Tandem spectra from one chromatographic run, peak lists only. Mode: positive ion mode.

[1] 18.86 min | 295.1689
mz_array = [277.1590,267.1050,249.1250,239.0141,226.9940,225.0650,221.1600,211.0520,95.0581,91.0820,73.0130,56.9540]
intensity_array = [6,4,6,72,16,100,8,11,5,23,22,55]

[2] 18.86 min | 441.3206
mz_array = [424.3141,407.4630,386.1520,382.3661,340.2390,335.2190,301.2371,266.2170,216.1710,203.1800,202.1740,185.1550,184.1530,181.2210,160.0110,159.0410,154.0631,153.0520,136.1430,123.0580,120.9091,117.1290,111.0640,109.0871,103.9631,102.0640,100.0850,99.0330,97.0780,96.0210,85.1020,83.0710,81.0880,71.0091,69.0470,56.9371]
intensity_array = [25,17,39,100,15,29,60,44,24,37,19,16,48,21,38,91,16,16,15,34,21,20,19,31,36,25,17,33,30,16,25,32,33,21,31,34]

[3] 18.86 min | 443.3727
mz_array = [425.3170,397.2180,387.1901,369.1220,354.9920,331.1440,313.1930,299.0010,285.0180,239.0291,233.1850,221.0941,210.9980,203.1070,201.1270,185.1490,183.0660,173.1310,166.9480,165.0310,155.0260,149.0350,139.1201,137.0381,133.1031,123.0710,121.0241,111.1100,109.0701,97.0831,83.0770,81.0600,73.0760,71.0790,69.0621,57.0081]
intensity_array = [23,7,100,8,10,16,10,16,11,57,8,41,12,42,28,9,11,17,14,15,11,22,9,13,6,6,8,11,7,5,7,6,9,8,22,12]

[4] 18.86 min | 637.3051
mz_array = [582.2521,581.2560,526.2020,525.2531,470.1580,394.1530,393.0700,337.0020,183.9930]
intensity_array = [100,16,32,12,4,8,7,6,17]

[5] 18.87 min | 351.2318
mz_array = [296.1971,295.2010,282.0800,240.0831,239.0560,99.0400,94.9641,57.9800,56.9600]
intensity_array = [100,20,4,27,13,26,5,6,35]

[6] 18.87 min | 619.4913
mz_array = [339.2621,184.1060]
intensity_array = [100,40]

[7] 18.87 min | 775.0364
mz_array = [714.8820,604.9630,590.8950,578.0811,552.0240,541.7761,527.4191,514.7350,513.9901,513.6740,509.8120,508.8631,482.8230,467.8210,440.7460,425.7120,399.8040,399.4650,398.6950,383.9650,315.2431,314.3721,300.0570,297.6790,297.2701,296.2380,254.3141,238.9941,227.0861,184.0661,123.1480,104.0571,97.1220,95.1110,83.0610,80.9590]
intensity_array = [20,18,9,20,7,19,6,6,17,17,43,9,8,19,13,14,8,8,8,20,21,15,5,9,56,27,100,6,6,44,12,6,10,15,19,9]

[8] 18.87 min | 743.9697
mz_array = [726.3781,659.8101,659.2560,621.0510,620.6240,579.0220,561.7861,538.8511,534.1550,525.7531,511.8800,510.8600,496.7740,489.9930,483.7931,469.7081,455.2070,454.7310,453.6561,441.9741,427.8721,412.7660,399.7631,384.7841,371.0010,356.8351,355.0391,266.2121,240.1920,184.1331,140.0300,123.0940,110.9960,97.0710,83.0350,69.0171]
intensity_array = [8,11,9,47,36,10,9,93,22,14,59,8,47,100,7,13,10,36,7,8,21,39,9,15,7,7,8,14,25,36,13,11,9,13,24,20]

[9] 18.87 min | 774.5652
mz_array = [756.6021,314.3051,296.2541,184.0941,95.0800,83.0580]
intensity_array = [5,11,21,100,5,4]

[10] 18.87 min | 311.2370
mz_array = [294.2950,293.2650,283.0880,276.3010,255.1131,239.0790,237.1650,229.1890,227.1131,225.0850,221.0701,209.0591,199.1000,197.0301,187.2090,161.0640,139.0930,135.0540,121.1011,114.1091,111.0970,109.0461,98.0910,97.0400,95.0681,93.0680,91.0141,85.1060,83.0321,81.0760,72.9900,71.0790,69.0491,67.0220,57.0031,54.9331]
intensity_array = [10,19,8,11,40,100,9,6,16,39,71,7,14,6,5,6,6,12,10,6,16,13,7,25,23,6,14,12,27,17,19,17,32,6,47,12]

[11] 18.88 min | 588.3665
mz_array = [570.3401,553.3181,529.2720,517.8060,514.3381,499.3311,451.1690,448.2280,447.3090,441.2130,425.2610,413.1871,397.3690,391.3320,390.2771,335.1710,333.1060,315.1050,313.1500,306.3810,304.1830,299.1691,284.8661,185.0540,184.1180,165.0241,164.0660,129.0690,127.1080,123.0890,104.0800,102.0201,95.0581,87.9920,83.1110,81.0050]
intensity_array = [38,13,10,11,20,10,10,14,100,14,29,12,10,26,19,34,26,43,32,10,11,13,11,32,39,12,75,25,13,12,49,83,11,32,15,11]

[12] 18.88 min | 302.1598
mz_array = [284.2851,274.1581,267.2320,260.0310,249.1330,239.0951,213.1961,203.1830,202.0760,184.0591,163.1360,162.0510,161.1430,159.9730,159.1301,146.9471,141.0000,133.1531,125.0900,124.0251,123.0781,121.1420,108.9990,104.9371,102.1130,99.0820,95.0740,93.0701,81.0610,68.9440,56.9950,54.9110]
intensity_array = [11,5,5,6,6,5,16,5,13,5,7,10,4,5,4,7,10,7,6,6,21,5,6,9,38,100,5,5,13,10,20,8]

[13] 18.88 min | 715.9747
mz_array = [606.0320,591.9640,578.9140,564.9700,563.8050,551.6810,545.8220,542.8911,537.8390,534.0521,515.8311,514.9641,514.6130,510.9330,495.9590,490.2050,483.8990,483.5390,472.7850,468.8150,465.9980,442.0270,440.8800,426.7900,425.7760,400.8400,399.7401,384.9710,383.9601,382.6781,371.7121,356.7600,238.2750,212.1890,183.9951,140.0381]
intensity_array = [47,39,63,17,12,8,7,38,9,14,13,25,19,100,9,17,24,16,11,64,8,17,9,97,11,16,27,48,8,10,10,40,8,8,14,10]

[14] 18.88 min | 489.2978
mz_array = [489.2910,471.2841,454.4150,433.3101,411.1420,401.0520,377.1841,348.3600,342.3430,341.2390,321.1140,265.0230,123.0151,104.9960,95.0481]
intensity_array = [100,85,4,30,9,5,46,4,4,5,9,3,8,12,4]

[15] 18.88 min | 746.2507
mz_array = [710.5440,622.6820,540.8110,537.3590,490.0351,456.5550,282.3020,268.2661,184.9830,184.0381,160.9890,113.0271,104.0530,95.0331,89.0780,86.0730,83.0600,81.0430]
intensity_array = [5,8,5,4,7,5,41,15,13,100,4,5,5,9,4,9,5,7]

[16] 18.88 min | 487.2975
mz_array = [469.3240,431.2461,375.2180,346.3321,341.3140,319.1200,146.9340,57.0400]
intensity_array = [5,100,80,61,7,12,7,6]

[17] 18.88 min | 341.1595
mz_array = [324.9500,323.0690,313.2120,285.2451,284.1230,267.2220,229.1440,215.0850,201.0870,191.0381,187.0440,177.0490,172.9570,137.1300,135.0831,123.0760,121.1040,111.1340,109.0960,102.9951,99.0530,97.0800,95.1311,91.0110,85.0871,83.1001,81.0240,72.9441,71.0240,69.0820,66.9800,56.9600,54.9340]
intensity_array = [17,5,6,27,5,5,6,5,5,7,8,8,5,5,5,19,4,11,23,4,23,20,46,36,38,23,26,45,57,21,14,100,10]

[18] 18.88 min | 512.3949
mz_array = [494.3940,477.4131,459.3781,453.2760,452.3470,436.3640,423.2550,368.3210,327.4020,327.0910,312.2460,274.2101,257.9950,256.0110,245.1060,202.1360,198.1650,186.0680,185.1350,184.0570,177.0401,142.9600,142.1091,138.0691,133.0440,123.1111,105.0191,104.1020,97.1001,89.0440,88.0930,86.0910,83.0280,81.0340,71.0230,56.9611]
intensity_array = [10,7,17,4,6,26,9,19,5,10,11,9,4,19,5,5,15,6,10,100,6,5,5,7,18,16,6,72,5,16,13,9,13,10,9,5]

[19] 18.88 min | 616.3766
mz_array = [598.4840,580.2920,557.3051,545.3740,544.8220,533.2950,485.2630,469.3911,453.4351,444.3641,426.9400,426.3480,419.1710,391.7041,367.2920,363.1230,341.2400,337.2341,315.1530,285.1151,284.2250,216.1241,213.0041,202.1040,187.0661,185.1010,184.0681,142.0271,123.0831,113.0580,111.0610,95.0600,88.0770,83.0411,80.9651,66.9670]
intensity_array = [21,6,7,9,20,7,12,36,100,17,8,6,8,7,6,22,31,10,34,12,9,34,7,23,9,36,18,91,17,9,8,10,13,8,7,7]

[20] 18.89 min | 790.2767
mz_array = [756.6011,326.3070,308.2201,290.2430,282.2451,280.2630,184.0990,182.0361,154.0571,140.1720,126.0340,109.0730,95.0891]
intensity_array = [5,23,11,11,12,39,100,4,5,4,4,5,9]

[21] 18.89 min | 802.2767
mz_array = [324.2860,311.2880,306.2430,282.2491,281.2050,280.1880,270.2760,267.2520,263.2350,245.1960,224.1280,208.1120,184.1010,182.1470,163.0871,161.0920,155.0410,154.1311,152.0210,149.1610,147.1470,137.0500,135.1470,133.0661,126.0490,121.0890,119.0441,111.9350,111.1251,109.1270,97.0041,86.1090,85.0981,83.0460,81.0530,71.0800]
intensity_array = [63,7,81,10,23,100,9,8,83,42,8,7,89,9,16,14,45,14,9,8,14,21,11,11,10,10,10,8,17,31,18,7,15,15,35,14]

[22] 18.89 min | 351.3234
mz_array = [295.2021,239.1131,123.1171,109.0890,101.0830,95.0730,83.0161,81.0750,71.0620,69.0360,56.9771]
intensity_array = [100,30,5,7,6,6,6,8,5,5,42]

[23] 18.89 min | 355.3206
mz_array = [337.2541,313.1170,299.2200,295.2380,284.9850,277.2501,268.9380,267.1591,249.1960,243.1671,239.2230,221.1320,187.1170,165.1840,161.0990,151.1001,149.0840,147.0760,137.1560,125.1400,123.1350,121.1171,111.1131,109.1310,107.0840,97.1310,91.0360,85.0421,83.0540,81.0400,73.0591,71.0321,68.9970,67.0210,56.9740,54.9600]
intensity_array = [9,10,14,6,74,6,14,11,13,11,18,8,5,7,5,7,9,6,12,6,20,7,11,36,5,27,44,35,34,35,49,50,21,16,100,6]

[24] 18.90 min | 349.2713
mz_array = [331.3521,321.2010,314.1771,303.2400,293.1551,289.2621,279.1040,265.1261,261.1801,237.0880,229.0800,205.2420,194.8640,187.0440,179.0620,163.0560,161.0760,149.0481,146.8851,139.1201,134.9500,123.0650,121.1180,119.1580,111.0300,109.0500,107.1390,97.1100,93.0050,85.1040,83.0920,81.0641,70.9670,68.9640,56.9860,54.9710]
intensity_array = [86,22,14,16,57,28,17,13,13,37,12,16,14,13,16,24,12,49,57,13,20,29,32,12,24,55,23,42,16,26,34,46,31,38,100,15]

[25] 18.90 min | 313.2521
mz_array = [257.1280,201.1021,148.9790,91.0421,71.0510,56.9621]
intensity_array = [32,6,45,100,5,78]

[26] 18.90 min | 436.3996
mz_array = [419.3800,418.4360,418.1190,390.4060,380.2670,337.3331,331.1720,324.0520,313.1581,306.3690,295.1981,278.3450,267.9310,267.1440,201.9360,198.1830,195.1021,183.9870,177.2230,167.0651,165.0580,150.9901,148.9330,133.1550,127.0081,123.1040,111.0460,107.0940,99.0891,94.9991,89.0571,83.0700,80.9580,71.0310,68.9660,56.9500]
intensity_array = [33,9,10,6,38,20,6,23,44,6,22,10,7,8,6,26,46,27,9,12,15,10,60,56,9,21,8,9,6,11,100,20,42,47,8,35]

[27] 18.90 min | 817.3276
mz_array = [635.5410,574.0161,562.2250,523.9001,518.1360,486.0150,418.9790,340.3580,294.2631,278.3350,261.1300,250.2700,240.1970,222.2260,196.1531,184.0910,182.0470,165.0410,155.1410,140.0380,136.9991,126.1561,123.1411,121.0530,112.1081,109.0740,107.0620,98.9651,97.0440,95.0960,87.0940,86.0950,85.0430,84.0120,81.0330,71.0930]
intensity_array = [12,6,7,6,6,6,5,6,7,8,9,8,23,11,7,100,5,7,6,7,8,10,14,5,6,14,6,6,13,29,29,94,9,11,25,10]

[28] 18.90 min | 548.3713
mz_array = [531.3020,530.3990,489.3280,488.1601,475.1880,419.4821,419.1340,363.3300,363.0160,307.1220,262.9420,185.9800,185.0430,184.1351,118.9961,104.1431,74.0920]
intensity_array = [6,25,43,11,6,8,13,10,21,7,5,6,10,100,20,74,25]

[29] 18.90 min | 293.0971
mz_array = [275.2591,257.2700,251.0370,237.0940,223.1731,208.9410,196.9790,191.1680,181.0280,167.1740,163.0561,153.0730,151.0630,149.0160,139.0730,136.9780,135.1620,125.1330,123.0160,121.0661,111.1510,109.0910,106.9900,101.0110,97.0530,95.0680,93.0500,85.0191,83.0110,81.0430,71.0830,69.0330,67.0110,58.9750,56.9961,54.9551]
intensity_array = [11,6,5,12,5,5,20,6,10,9,10,20,7,26,14,5,14,5,100,9,13,13,7,42,24,24,9,13,20,16,12,46,7,6,27,16]

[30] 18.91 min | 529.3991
mz_array = [529.4070,511.4820,184.0621,86.0891]
intensity_array = [50,18,100,5]

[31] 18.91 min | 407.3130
mz_array = [389.2900,361.3531,351.2591,295.1371,239.1241,97.0510,83.0880,56.9240]
intensity_array = [5,12,100,66,17,5,4,24]

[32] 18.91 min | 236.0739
mz_array = [221.2310,219.0511,218.1910,194.0500,180.1440,179.1030,170.9940,159.0460,141.0260,134.9870,132.9930,121.0360,109.1450,106.9950,105.0251,104.0750,102.0110,95.1280,92.8890,81.0530,76.9590,66.9570,58.9340,57.9201,56.9660,55.9870,54.9680]
intensity_array = [5,100,10,5,31,15,8,7,50,20,13,12,7,7,7,29,5,49,4,8,10,4,5,13,46,23,5]

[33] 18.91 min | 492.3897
mz_array = [475.3860,419.2730,363.1640,346.3960,307.1251,251.1990,159.0100,149.0481,146.9190,141.0191,113.0470,100.0800,57.0011]
intensity_array = [15,59,100,6,20,7,32,6,8,88,5,6,10]

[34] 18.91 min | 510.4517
mz_array = [492.4200,369.2671,184.0910,104.1031,84.9650,60.0821,57.0141]
intensity_array = [24,12,100,85,67,15,4]

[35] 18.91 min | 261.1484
mz_array = [261.1461,243.1620,218.9430,215.1081,205.0331,201.2110,189.1860,187.0671,182.9730,177.0910,173.1021,163.0620,161.0590,159.9840,159.0891,155.0181,149.0070,146.9450,145.0191,137.1080,135.0880,133.0481,131.0620,123.1061,121.0760,119.1080,111.0840,109.0790,97.0351,95.0250,93.0831,83.1150,80.9980,68.9800,66.9800,57.0321]
intensity_array = [100,18,12,6,14,6,5,7,6,7,5,7,10,9,5,5,44,7,9,6,9,4,5,7,15,4,8,21,8,16,15,4,12,4,6,22]

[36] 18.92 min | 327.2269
mz_array = [310.1780,268.0771,254.1021,239.0470,227.2870,226.8190,225.0330,221.0750,184.0551,153.9790,145.1571,143.0071,134.8860,132.0131,131.1271,123.0710,122.0700,113.0031,110.0321,109.1110,100.1111,98.9410,96.9650,94.9541,91.0021,85.0211,83.0700,80.9861,73.0660,71.1031,69.0810,68.0340,66.9560,62.0370,58.0010,56.8921]
intensity_array = [9,5,7,100,5,8,39,96,6,5,6,5,6,7,6,8,5,8,5,8,7,19,9,12,19,22,7,7,5,8,5,6,23,7,5,15]

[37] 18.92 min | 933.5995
mz_array = [677.2230,651.3461,649.1981,525.2341,497.2050,483.1830,414.2010,395.1130,393.1360,366.9601,353.2410,352.9030,340.9531,339.1671,338.1990,337.3180,336.9870,335.0550,329.0311,327.3300,325.0210,311.0270,296.9611,282.9170,253.0510,251.1820,212.9900,202.9330,199.0820,188.9570,184.9280,180.9900,174.9510,170.9350,138.0420,99.9600]
intensity_array = [9,29,10,7,9,10,5,42,25,7,8,6,5,100,8,20,6,5,7,5,18,17,12,6,5,5,13,7,16,18,15,5,8,7,5,5]

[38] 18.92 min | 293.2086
mz_array = [277.1420,275.8881,259.1920,248.1000,238.1591,233.2720,231.1120,221.1050,203.1130,193.0880,188.9200,182.0490,179.0260,175.1811,171.0430,165.0081,161.0110,157.0070,133.0811,123.9930,123.0510,110.1000,109.0421,107.0030,101.0320,97.0370,96.0761,95.0520,93.0811,85.0760,83.0740,82.0650,81.0700,70.0620,69.0740,56.9650]
intensity_array = [6,5,5,5,7,6,5,100,27,5,5,5,7,7,7,12,48,9,6,10,21,5,4,5,6,7,5,8,6,4,8,4,6,4,12,52]

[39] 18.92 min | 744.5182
mz_array = [700.3080,534.0530,490.1180,266.3130,240.2601,184.0961,125.1050,111.0230,97.0991,83.0891,74.0161,71.0001,69.0061]
intensity_array = [5,35,100,16,24,98,5,9,20,18,8,5,19]

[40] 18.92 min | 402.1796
mz_array = [386.2930,348.1560,347.0461,314.9831,314.0820,312.8990,301.1021,298.8380,297.1470,296.1100,295.1391,292.2390,291.1530,283.2361,240.9980,240.1010,239.0630,229.0680,227.0791,226.0540,225.0421,223.0611,222.0761,221.1020,171.0051,168.9770,167.0800,150.9240,148.9940,123.0241,100.9570,100.1140,99.0720,91.0290,73.0060,56.9701]
intensity_array = [11,46,14,19,12,10,40,19,87,15,20,16,16,10,53,17,38,19,100,26,76,62,13,24,12,11,13,16,25,9,9,11,16,15,22,8]

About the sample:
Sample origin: Homo sapiens
MS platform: Orbitrap Eclipse
Preparation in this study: NIST SRM 1950 plasma lipid extract, capillary nanoLC, nanoelectrospray, Orbitrap Eclipse; data-dependent MS/MS acquired in Orbitrap or linear ion trap.
Study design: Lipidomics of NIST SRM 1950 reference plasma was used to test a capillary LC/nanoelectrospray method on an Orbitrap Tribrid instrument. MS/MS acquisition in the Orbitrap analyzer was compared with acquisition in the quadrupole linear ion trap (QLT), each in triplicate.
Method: MS/MS in quadrupole linear ion trap
Material: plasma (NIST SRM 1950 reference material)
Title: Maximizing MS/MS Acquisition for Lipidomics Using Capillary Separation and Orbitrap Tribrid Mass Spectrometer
